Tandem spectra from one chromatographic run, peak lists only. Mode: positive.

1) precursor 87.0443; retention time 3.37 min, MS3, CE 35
50.3705 89
67.6039 100

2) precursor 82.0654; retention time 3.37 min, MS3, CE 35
55.0543 100
82.0644 79

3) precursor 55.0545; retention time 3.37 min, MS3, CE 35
50.5383 100
52.4538 89

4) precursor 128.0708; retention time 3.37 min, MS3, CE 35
50.6771 100
57.6882 97
74.5008 93

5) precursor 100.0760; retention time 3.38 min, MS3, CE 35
55.0547 10
56.0497 49
60.8533 4
82.0651 10
100.0758 100

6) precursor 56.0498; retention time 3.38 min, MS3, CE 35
50.0933 17
50.2866 16
51.1104 17
56.0496 100

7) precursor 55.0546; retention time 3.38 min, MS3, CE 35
51.7445 72
51.8459 79
52.1385 100
52.5332 75

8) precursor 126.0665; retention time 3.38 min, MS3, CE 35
57.0450 100
64.9853 14
69.0449 23
75.2197 14
98.0480 21
99.0558 21
126.0662 27

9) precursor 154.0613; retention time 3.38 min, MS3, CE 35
50.6146 16
83.0605 23
85.0397 100
96.0720 14
126.0658 24
148.1765 17

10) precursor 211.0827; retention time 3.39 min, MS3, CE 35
61.3404 31
115.1700 32
126.0661 66
148.1834 61
154.0614 53
178.2876 100
196.0592 43
211.0836 35

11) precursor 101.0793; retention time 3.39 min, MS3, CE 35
55.4938 58
57.3498 60
101.0800 100

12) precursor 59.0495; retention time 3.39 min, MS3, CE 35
50.8722 87
53.7082 100

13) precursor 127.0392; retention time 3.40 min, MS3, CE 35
53.0388 12
53.5284 2
55.0182 3
71.1966 2
109.0288 9
127.0391 100

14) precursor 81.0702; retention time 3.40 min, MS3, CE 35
53.0389 100
53.7146 11
56.2815 11
65.0389 14
79.0546 71
81.0703 63

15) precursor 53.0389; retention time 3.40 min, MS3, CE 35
51.0233 100
53.0386 40

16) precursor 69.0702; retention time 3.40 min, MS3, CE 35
51.1950 80
51.2831 99
58.1106 100

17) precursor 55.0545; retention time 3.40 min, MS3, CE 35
50.6731 100
52.9227 80
53.1323 92

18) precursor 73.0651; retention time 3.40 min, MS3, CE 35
55.0546 100
61.3983 24

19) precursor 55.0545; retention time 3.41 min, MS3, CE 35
51.2923 100
51.8311 81

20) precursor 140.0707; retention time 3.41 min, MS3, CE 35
83.5014 20
125.0472 100
140.0713 63

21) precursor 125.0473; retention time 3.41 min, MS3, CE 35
77.1278 41
89.1979 38
89.7185 40
90.1348 41
96.0449 100
97.0514 50

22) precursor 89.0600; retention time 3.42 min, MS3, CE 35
53.6587 82
54.2578 83
55.4656 93
59.0227 96
61.0781 82
61.1146 85
63.2881 93
69.2211 100
70.1845 95
73.8366 99
75.5336 87
81.8208 82
82.8698 78
83.1969 90

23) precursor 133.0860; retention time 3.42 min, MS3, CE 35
56.2213 100
82.7851 84
105.4637 73
118.2484 81

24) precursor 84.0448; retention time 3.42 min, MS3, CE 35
50.9432 96
53.9692 89
55.4054 86
59.9468 96
60.8857 95
63.7932 86
65.1013 91
67.3398 90
67.3495 100
68.2392 93
71.1557 97
73.7000 82
74.9127 88
79.3647 85

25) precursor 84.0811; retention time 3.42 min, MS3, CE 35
55.0546 5
56.0497 35
67.0546 4
69.0576 3
74.5376 3
82.0654 10
84.0810 100

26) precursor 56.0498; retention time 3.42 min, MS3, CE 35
52.1763 100

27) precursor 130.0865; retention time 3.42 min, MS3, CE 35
50.6075 87
50.8304 82
54.4636 82
54.6493 96
55.7905 87
56.8040 84
57.4670 80
62.3761 81
66.8319 87
66.8406 80
97.5594 80
107.4014 85
120.8901 98
123.4334 100

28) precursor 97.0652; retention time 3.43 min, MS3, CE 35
74.4062 100

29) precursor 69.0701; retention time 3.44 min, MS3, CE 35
52.0178 78
52.4806 75
54.4346 100
54.5941 62
54.6384 76
57.9763 64
58.7759 65
61.6563 70
62.2396 65

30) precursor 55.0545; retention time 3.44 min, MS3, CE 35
53.6324 100
54.4370 96

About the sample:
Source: Homo sapiens
MS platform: Thermo Fusion Tribrid Orbitrap
Material: feces
Extract: 80% methanol with 0.1% formic acid
Sample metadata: chromatography: Reversed phase; BEH C18 column (2.1 × 100 mm, 1.7 µm particle size; ); treatment: defined diet
Title: Global profiling for human feces
